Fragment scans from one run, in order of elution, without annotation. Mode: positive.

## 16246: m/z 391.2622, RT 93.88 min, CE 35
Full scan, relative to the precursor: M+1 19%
373.3345 100
277.2461 26
275.2180 6
363.2808 4

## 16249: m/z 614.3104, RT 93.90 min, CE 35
595.3480 100
581.3738 48
596.6232 40
553.3730 39
425.2726 28
597.5546 24
483.1722 24
357.3385 20
441.1882 20
568.2941 19
577.3818 19
555.5137 19
227.2211 18
595.9694 16
567.5674 15
546.4789 14
604.7261 14
471.4730 14
578.6961 13
515.1647 13
358.2130 13
355.1714 13

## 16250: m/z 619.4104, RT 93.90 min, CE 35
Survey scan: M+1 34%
425.3068 100
601.3958 65
602.5369 39
426.2650 38
583.3610 13
576.5309 8
409.5036 8
587.6090 7
584.3779 5
561.2855 4
531.4436 4
419.4833 4
557.4033 3
488.9493 3
577.7977 3
603.4704 3

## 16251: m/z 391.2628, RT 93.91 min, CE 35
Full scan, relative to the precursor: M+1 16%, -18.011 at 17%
373.2926 100
277.1548 28
275.0957 5

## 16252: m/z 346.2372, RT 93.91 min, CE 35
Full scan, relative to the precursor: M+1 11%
286.2475 100
314.1920 21
318.2063 15
154.0199 5
328.2901 5
194.1077 5

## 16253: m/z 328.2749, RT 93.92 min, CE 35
309.2849 100
310.2456 96
128.8557 9
249.2295 9
227.1440 7
143.0865 7
250.2648 7
291.2370 7
213.1252 6
292.2886 6
281.1976 5
268.2663 5
282.2043 5
155.0705 4
228.2540 4
183.0414 4
111.0547 4
169.0183 4
214.1619 4
130.9786 4
299.2387 3
199.1232 3

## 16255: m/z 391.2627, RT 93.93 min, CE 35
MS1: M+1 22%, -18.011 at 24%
373.3080 100
277.1929 27
275.1479 7
363.2845 4

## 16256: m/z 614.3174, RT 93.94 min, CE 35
596.4904 100
595.5283 79
553.4634 53
567.4661 32
581.3570 31
597.4693 27
569.4861 26
545.3677 25
554.5032 25
570.5455 19
361.1414 19
511.4108 18
539.2498 18
357.2343 17
583.1956 17
576.0485 17
560.0512 17
334.2602 16
440.9133 16
579.0980 15
555.3352 14
499.3138 14

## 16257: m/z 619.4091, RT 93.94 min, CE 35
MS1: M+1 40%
425.2637 100
601.4070 67
602.4821 33
426.3004 27
409.3099 12
583.4488 11
584.5026 8
559.4128 7
561.4030 6
576.6247 5
555.4498 4
573.5687 3
603.2819 3

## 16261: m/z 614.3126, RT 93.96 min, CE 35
596.4858 100
595.4951 87
597.5313 62
352.3629 42
553.6591 29
581.6899 29
357.3553 28
334.2678 27
554.4635 23
569.3938 23
356.2523 23
358.2634 22
483.5037 20
567.6921 20
542.6448 19
282.2370 19
441.4706 18
513.1525 18
525.2812 17
435.4341 17
369.2698 16
545.5947 16

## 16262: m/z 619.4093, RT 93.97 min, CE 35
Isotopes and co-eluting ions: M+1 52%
425.3260 100
601.4975 73
426.3386 42
602.5366 31
583.4664 18
409.3490 9
584.5814 6
559.6273 5
576.6132 5
573.7574 4
560.6172 3
558.1755 3
503.3608 3

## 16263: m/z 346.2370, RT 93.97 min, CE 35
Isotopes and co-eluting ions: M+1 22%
286.2580 100
314.2015 23
318.2585 15
194.0347 5
328.2224 4
153.9809 3

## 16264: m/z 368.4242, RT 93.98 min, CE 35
350.3202 100
351.2813 45
327.0866 14
332.3210 14
310.3858 13
280.0205 11
321.9936 10
349.2823 8
197.2260 7
298.2742 7
353.8848 6
306.2652 6
311.3043 6
323.3753 6
237.2003 5
185.0276 5
333.4097 5
326.3643 4
338.3230 4
296.2560 4
324.1879 4
235.0612 4

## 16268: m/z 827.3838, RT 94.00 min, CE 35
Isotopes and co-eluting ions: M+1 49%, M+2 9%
271.0703 100
695.3170 68
809.5609 6
313.1851 3
808.5615 3

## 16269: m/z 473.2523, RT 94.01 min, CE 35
455.3485 100
437.2851 44
399.2170 34
409.2368 28
423.1418 24
391.3331 20
339.0914 18
440.3730 17
419.3016 17
413.3289 16
315.2431 15
439.1787 14
441.2422 14
329.0581 13
255.1609 13
206.9838 12
381.2403 12
193.1217 12
393.3751 12
267.1654 12
349.1328 11
403.2863 11

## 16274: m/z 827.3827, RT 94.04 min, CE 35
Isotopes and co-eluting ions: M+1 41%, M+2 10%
271.1337 100
695.3085 62
809.5062 8
677.5662 7
808.6946 5

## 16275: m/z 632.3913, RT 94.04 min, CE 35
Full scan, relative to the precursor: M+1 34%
614.5021 100
491.4535 46
613.6459 21
572.4661 7
490.7252 7
596.9379 3
583.1765 3

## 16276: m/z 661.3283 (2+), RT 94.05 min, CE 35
643.4656 100
1079.7087 69
642.5251 63
1004.7676 26
619.4811 23
531.5136 21
600.7274 19
540.6224 16
615.0479 14
629.6472 14
632.8388 14
625.4887 13
291.1239 13
602.7232 12
431.0850 12
613.7101 12
628.9116 10
601.5829 10
533.2956 10
428.9199 10
1065.7584 10
617.5309 10

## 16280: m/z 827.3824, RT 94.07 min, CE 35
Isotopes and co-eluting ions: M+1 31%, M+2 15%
271.1624 100
695.2480 66
808.8842 17
809.6336 7
808.0686 5
425.2141 4
485.2222 4
754.6965 3
371.3262 3
767.7941 3
403.3367 3
311.0781 3

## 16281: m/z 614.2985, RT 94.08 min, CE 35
595.5250 100
596.5960 97
553.5962 51
567.4000 39
597.6060 35
569.0639 31
352.3089 30
571.1735 28
358.2985 24
555.6502 19
357.2653 19
339.3203 19
554.6196 17
583.6017 17
493.8458 17
447.4341 16
325.1995 16
487.4026 15
467.4302 15
285.0465 15
484.4467 15
334.3081 15

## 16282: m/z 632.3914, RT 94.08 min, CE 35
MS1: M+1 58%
614.5021 100
491.4475 46
613.6653 23
572.4623 8
571.5452 5
573.5543 4
431.4901 3

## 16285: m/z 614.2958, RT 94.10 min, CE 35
596.4001 100
595.4492 72
553.6890 56
359.1837 55
597.3991 48
554.5837 38
567.3488 32
555.5984 29
531.6443 23
352.1472 22
334.2385 20
581.3464 18
572.6771 16
578.6257 16
582.2092 16
569.5202 15
425.3564 15
515.4506 14
545.6439 13
568.4116 13
283.0959 13
358.1229 13

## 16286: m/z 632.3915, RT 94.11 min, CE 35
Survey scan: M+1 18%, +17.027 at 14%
614.3473 100
491.4500 46
572.7202 5
571.7645 3

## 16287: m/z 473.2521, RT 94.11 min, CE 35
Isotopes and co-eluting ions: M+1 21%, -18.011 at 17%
455.4000 100
437.2727 59
454.4889 49
441.2314 48
423.2071 43
409.3057 37
391.2970 31
193.0732 30
419.3684 29
331.0957 27
385.2389 26
403.3805 22
339.0862 22
427.2707 22
439.2564 21
329.2462 20
421.4223 17
287.2398 17
381.3610 16
393.4439 16
335.3026 14
315.2103 14

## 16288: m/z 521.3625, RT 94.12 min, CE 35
375.3315 100
503.5053 78
485.5069 49
293.3568 34
502.7379 32
463.3628 31
221.1728 18
249.1625 18
461.4003 18
387.2523 16
357.2889 15
475.3530 12
233.0867 12
195.1734 12
207.1802 11
349.3882 11
217.0862 11
447.2547 10
261.2505 10
347.3860 10
219.2058 10
319.3550 10

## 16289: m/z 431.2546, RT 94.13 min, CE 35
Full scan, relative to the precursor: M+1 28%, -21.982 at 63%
413.4713 100
343.2012 69
239.0956 45
375.3308 35
169.0184 29
263.2719 23
371.3311 20
399.3088 16
357.2694 16
403.1089 16
414.3428 15
245.2796 15
341.1913 15
271.1575 13
277.2834 13
345.1283 13
395.3686 13
385.2802 13
381.3055 12
397.2878 11
259.2378 11
283.1613 10

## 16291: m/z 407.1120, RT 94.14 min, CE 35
379.1322 100
162.9945 66
229.0602 49
389.3375 44
217.0348 42
173.1011 20
245.1066 18
191.0199 16
375.2573 11
349.2843 10
361.2570 10
351.1521 8
347.3658 8
131.0470 7
319.1689 7
243.1430 6
159.0915 5
305.3301 5
135.1050 4
357.2142 4
348.2747 4
145.1147 4

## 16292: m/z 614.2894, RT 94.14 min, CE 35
595.3623 100
596.2759 86
554.4709 80
553.5891 62
352.2505 48
569.5578 46
597.4182 45
568.6994 43
357.1293 36
334.0118 34
467.3038 31
555.5882 26
277.9871 25
578.5915 24
237.0717 23
501.2678 22
586.7877 21
567.8077 20
564.9527 20
582.3532 20
419.3466 20
355.9670 19

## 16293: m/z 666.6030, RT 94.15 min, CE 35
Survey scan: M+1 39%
648.8696 100
648.2057 94
620.3378 41
649.6922 31
545.3516 24
592.2943 21
606.3348 20
608.5301 20
630.9655 19
576.4243 18
621.8269 18
622.5578 17
609.4697 16
392.0395 16
267.2505 15
322.3447 15
421.3167 15
581.3569 14
594.5817 14
429.4426 14
577.4754 13
353.2506 13

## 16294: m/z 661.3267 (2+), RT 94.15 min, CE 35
619.5721 100
1079.6827 85
642.5937 64
643.5466 59
540.2802 35
1031.5610 30
601.4171 24
615.1072 23
600.7347 23
616.6317 19
549.4299 16
1065.5593 16
603.5673 16
644.5599 15
291.2567 12
617.4921 12
494.0759 11
283.1940 11
447.5638 11
290.4847 10
615.9012 10
599.3608 10

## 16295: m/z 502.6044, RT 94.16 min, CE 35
484.4405 100
410.4896 29
485.2846 29
428.4674 21
419.3992 12
354.4142 12
445.4082 10
443.3152 9
471.5237 9
474.3545 8
466.6854 8
348.1446 8
470.7841 7
467.3460 7
372.3438 6
475.3223 6
345.4007 6
311.2170 6
409.2040 5
401.3493 5
494.4488 5
279.2557 5

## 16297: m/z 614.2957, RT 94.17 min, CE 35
595.5320 100
596.4683 74
554.5273 54
467.1588 53
553.6680 52
597.4646 42
352.2513 39
567.4035 30
356.0677 24
568.4737 23
549.7397 21
278.1925 21
569.4866 20
565.5880 19
334.2467 19
516.4938 18
357.1411 18
583.6613 17
582.8904 17
251.1436 17
283.1279 17
579.0009 17

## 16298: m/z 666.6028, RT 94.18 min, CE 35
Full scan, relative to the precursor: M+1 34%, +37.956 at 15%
648.5084 100
649.4673 62
608.6903 34
606.1495 29
620.4122 22
622.5754 22
635.3699 20
534.4415 20
549.4845 19
545.5309 17
639.3346 17
630.6550 17
592.5309 16
236.2649 15
588.1135 14
491.7086 13
467.5472 13
629.9654 12
349.0322 12
553.5569 11
593.4218 11
479.4024 11

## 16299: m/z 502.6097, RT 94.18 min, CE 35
484.4011 100
485.3164 30
410.2394 19
443.4794 14
428.4864 12
467.3038 8
466.5334 8
354.3659 7
375.3464 7
355.4414 5
445.4627 5
415.4436 5
335.2213 5
449.2179 5
435.1388 5
471.0467 5
457.5038 4
493.0894 4
453.1703 4
370.9905 4
427.3785 4
474.3471 4

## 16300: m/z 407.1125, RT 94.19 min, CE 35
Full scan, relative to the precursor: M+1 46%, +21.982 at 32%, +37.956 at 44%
379.1313 100
162.9985 79
229.0816 66
217.0095 53
389.3316 51
191.0419 23
245.1471 19
349.2881 17
173.0399 17
131.0755 14
375.2254 13
388.2301 13
347.2205 12
361.2892 9
243.0993 9
351.2438 9
158.9575 8
135.0821 7
319.2030 7
371.3017 6
357.1223 6
365.2529 5

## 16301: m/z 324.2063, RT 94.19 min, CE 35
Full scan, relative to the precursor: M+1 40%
268.1589 100
212.0968 3

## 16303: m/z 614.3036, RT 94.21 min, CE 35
596.5302 100
595.4688 91
553.4823 60
352.1929 58
356.9135 45
554.5784 45
334.0875 37
483.2692 35
567.4404 32
597.5002 32
325.3491 31
581.6501 28
367.2280 28
555.4626 27
569.5414 24
568.4596 22
525.6749 21
528.3622 20
337.3998 19
552.5075 18
429.4261 16
237.1742 16

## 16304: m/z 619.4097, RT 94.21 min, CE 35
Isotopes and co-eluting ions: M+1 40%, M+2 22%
601.4885 100
583.4710 98
425.2622 69
600.7943 37
409.3495 29
559.5400 21
565.5760 16
524.5698 16
566.7233 13
561.4659 12
379.3042 11
506.4977 11
587.7433 10
391.4509 8
554.3648 8
572.7164 8
447.3129 7
557.5101 7
602.3864 7
431.3179 7
485.5715 7
405.4208 6

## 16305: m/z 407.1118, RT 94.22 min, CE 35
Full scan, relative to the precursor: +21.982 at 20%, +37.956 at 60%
379.1275 100
163.1139 79
389.3152 65
229.0186 60
217.0608 43
173.0377 23
191.0554 20
388.3319 15
349.3275 14
245.1603 13
361.2139 11
351.2973 11
131.0546 11
347.2200 11
375.2265 10
319.2229 9
374.2604 7
158.9477 7
357.3571 7
145.1076 6
243.0161 6
363.3366 5

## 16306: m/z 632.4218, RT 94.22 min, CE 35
614.4982 100
491.5391 45
613.7492 19
572.6533 9
490.7616 8
590.6948 6
591.5947 3

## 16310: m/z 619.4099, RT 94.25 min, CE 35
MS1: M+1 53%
601.4462 100
425.3622 59
583.5771 57
409.4585 22
600.4236 18
559.6025 15
566.5627 14
565.4754 13
587.4740 12
524.5908 10
573.4335 8
555.7086 8
506.5031 8
575.3917 7
561.2027 7
602.5485 6
541.0834 6
447.3885 5
432.9186 5
398.4043 5
544.8034 5
550.4411 5

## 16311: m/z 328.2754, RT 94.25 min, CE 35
309.3060 100
310.3012 90
268.2169 33
213.1723 9
128.9724 8
249.1382 8
227.1485 8
155.0629 7
250.2762 6
282.2048 6
291.2858 6
143.0888 5
214.1543 5
131.0979 5
292.3236 5
299.3140 5
281.1717 5
300.2822 4
97.0244 4
111.0723 4
169.1214 4
141.0296 4

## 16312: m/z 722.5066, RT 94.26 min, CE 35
705.4044 100
704.7476 48
703.7361 21
678.6929 13
617.5082 10
662.7433 7
425.1830 7
690.4944 6
633.5403 6
661.4482 6
469.4469 5
575.3960 5
506.2131 5
265.1961 5
663.6187 4
335.0379 4
353.2313 4
678.0176 4
573.1071 4
524.7332 4
366.1986 4
558.5274 4

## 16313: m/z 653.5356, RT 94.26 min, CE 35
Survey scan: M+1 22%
635.5767 100
634.7508 12
521.3549 7
403.3959 6
616.9416 6
389.3554 5
607.2876 5
272.1424 5
593.6336 5
621.5015 5
520.4830 5
599.4531 4
355.2634 4
579.5167 4
273.1562 4
323.3184 4
271.1110 3
443.4219 3
636.7863 3
475.4584 3
431.4211 3

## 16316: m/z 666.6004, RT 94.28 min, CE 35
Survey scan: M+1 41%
648.5036 100
649.6220 33
606.5825 26
311.3812 15
336.4186 14
653.4528 14
545.5186 13
434.3885 12
439.3212 12
619.6546 11
621.1255 11
537.2487 11
533.5114 11
478.5704 11
204.2224 9
301.0938 8
427.5206 8
639.7164 8
419.1761 8
548.6158 7
592.3305 7
628.2228 7

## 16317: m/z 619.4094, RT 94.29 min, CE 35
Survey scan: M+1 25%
601.5703 100
425.3706 70
600.7877 28
409.3129 25
583.5726 24
559.5583 10
587.4278 6
565.5921 6
524.6609 6
530.8257 6
461.3128 6
419.2504 6
411.3459 5
531.5640 5
566.4504 5
555.6317 5
560.8869 5
575.3564 5
573.5479 5
447.4657 4
427.3638 4
505.3575 4

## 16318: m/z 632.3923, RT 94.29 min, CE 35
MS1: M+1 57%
614.4474 100
615.5097 55
491.4579 31
492.4248 19
572.4633 9
573.5469 9
490.4823 4
591.3461 4
590.5767 3
545.5222 3

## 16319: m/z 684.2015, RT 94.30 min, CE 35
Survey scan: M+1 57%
429.1621 100
341.1674 48
597.5210 39
665.5744 37
355.1009 21
557.5801 15
666.3885 13
463.3563 12
419.3694 10
598.5313 9
267.0531 9
331.3519 8
551.3717 8
625.5025 8
465.2136 7
435.3481 7
409.1074 7
558.4562 7
652.7175 6
622.9244 5
250.9135 5
623.6501 5

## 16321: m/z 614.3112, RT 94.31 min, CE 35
595.5495 100
577.5536 73
352.2908 72
553.5248 71
554.4731 69
596.4911 56
357.1836 44
586.1206 38
567.7744 36
375.1946 29
530.6537 24
525.5673 23
564.4346 23
334.1544 22
524.1874 22
359.1651 22
411.2200 21
285.2550 21
473.6547 21
597.2990 21
307.1700 20
400.3879 19

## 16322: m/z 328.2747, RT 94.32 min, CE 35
309.2664 100
310.2692 92
268.3018 20
213.0612 11
249.1515 10
128.9716 10
227.0441 7
142.9691 7
291.2069 6
155.1353 6
282.2577 5
131.0487 5
228.1979 5
97.0607 5
281.2103 5
250.2513 4
169.0921 4
300.2333 4
214.1401 4
109.0737 4
299.2905 4
111.0942 4

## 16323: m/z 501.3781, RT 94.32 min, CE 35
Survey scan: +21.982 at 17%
483.3613 100
409.4409 48
427.4135 41
353.3057 20
370.9794 5
335.4072 4

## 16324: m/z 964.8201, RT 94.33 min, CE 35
947.1443 100
948.4230 72
643.6070 42
918.3695 41
872.9668 30
390.9662 27
903.6932 26
652.6873 26
861.9796 25
783.1602 23
932.7646 21
803.7986 20
852.1808 19
699.5756 19
751.6511 19
804.5863 18
806.7608 18
847.0254 18
324.1153 18
885.5255 17
714.2573 16
678.5015 16

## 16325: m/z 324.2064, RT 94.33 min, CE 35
268.1756 100
212.0856 4

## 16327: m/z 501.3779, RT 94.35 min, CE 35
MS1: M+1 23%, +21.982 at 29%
483.3770 100
409.3761 55
427.4215 39
353.2987 20
370.9185 8
335.3438 7

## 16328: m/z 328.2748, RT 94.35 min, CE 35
310.2752 100
309.2332 99
268.1969 21
249.1408 10
213.1515 9
227.1434 8
250.3073 8
143.0535 7
129.0212 7
291.3295 7
292.3286 6
155.0551 5
281.1712 5
111.0795 5
228.1216 5
141.0289 4
96.9378 4
214.1653 4
282.3143 4
169.1039 4
199.1251 4
130.9521 3

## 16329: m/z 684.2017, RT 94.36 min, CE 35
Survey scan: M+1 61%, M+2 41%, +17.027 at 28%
429.0507 100
341.0642 52
597.4349 39
665.5892 31
355.2077 20
419.3929 17
666.5429 15
598.4893 15
557.3926 13
358.6967 10
435.4095 8
525.5683 8
625.4396 7
651.5535 7
558.5781 6
463.2871 6
325.1487 5
251.0272 5
359.4332 5
639.5216 4
305.1869 4
497.4230 4

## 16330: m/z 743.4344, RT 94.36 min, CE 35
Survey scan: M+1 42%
449.3591 100
725.5675 77
724.8440 71
467.4218 69
715.4097 38
597.5200 34
685.6071 29
565.6232 27
682.4293 23
465.4544 23
491.3250 22
613.4260 21
708.4374 21
563.4041 21
561.3729 19
460.6764 19
537.2701 19
696.2117 19
391.2047 18
614.4886 17
393.3893 15
546.9528 15

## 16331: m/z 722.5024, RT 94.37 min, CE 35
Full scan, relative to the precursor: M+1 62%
705.4833 100
704.7770 34
703.6772 15
661.4695 12
291.3573 10
662.5679 9
663.6733 8
678.9544 8
424.4604 6
422.7042 6
279.2009 6
527.4782 5
573.6990 5
677.8167 5
436.2742 5
547.4990 5
335.1560 4
692.5786 4
579.4766 4
664.5682 4
646.0243 4
299.3230 4

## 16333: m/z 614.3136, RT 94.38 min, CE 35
596.3962 100
595.3937 50
567.8311 34
352.2355 31
334.2719 23
357.2362 22
597.5302 21
553.2879 20
557.2684 19
539.3776 19
341.1073 18
356.0929 17
525.4795 17
554.4081 16
555.4745 15
365.2295 15
368.9776 15
582.9126 15
579.3995 14
581.4235 13
484.3785 13
550.0901 13

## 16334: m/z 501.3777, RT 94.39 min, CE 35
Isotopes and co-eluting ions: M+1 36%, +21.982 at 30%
483.4301 100
409.4219 52
427.4051 37
353.2559 20
370.9968 7
335.3759 5

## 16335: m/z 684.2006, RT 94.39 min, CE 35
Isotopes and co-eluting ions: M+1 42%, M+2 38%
429.1524 100
597.5173 79
341.1185 50
598.5720 35
665.5400 28
419.3271 22
666.6401 17
355.0879 15
557.3132 15
331.1993 11
611.5673 10
420.4024 9
551.4235 9
625.5750 8
623.1996 8
558.5068 8
242.9803 7
250.9936 7
271.0358 6
425.2593 6
639.9781 6
281.3011 6

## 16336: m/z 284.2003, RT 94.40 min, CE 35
157.1193 100
256.2582 63
156.0300 34
266.1645 27
130.1073 23
267.1776 14
200.1705 14
186.1730 13
158.1142 12
248.2703 10
199.1389 9
254.0511 9
185.1619 8
172.1343 7
184.0875 6
168.0798 5
228.1735 4
214.2566 4
162.1155 4
144.0821 4
264.9473 4
198.1501 4

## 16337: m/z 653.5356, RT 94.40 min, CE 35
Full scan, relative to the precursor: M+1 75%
635.6348 100
634.8416 22
521.2856 11
272.0825 7
271.1203 7
383.3211 6
273.1288 5
443.4138 5
636.4594 5
593.1002 5
621.5068 4
389.2645 4
467.2375 4
387.3203 4
609.3953 3
265.3016 3
625.4131 3
401.3605 3
607.5679 3
403.2003 3

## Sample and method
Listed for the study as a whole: Petroselinum crispum, blank sample
MS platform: LTQ-FT (Thermo Fisher Scientific)
This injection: organism: Petroselinum crispum; treatment: cultivation shelf grown; tissue: root
Study: LC-MS analysis of parsley
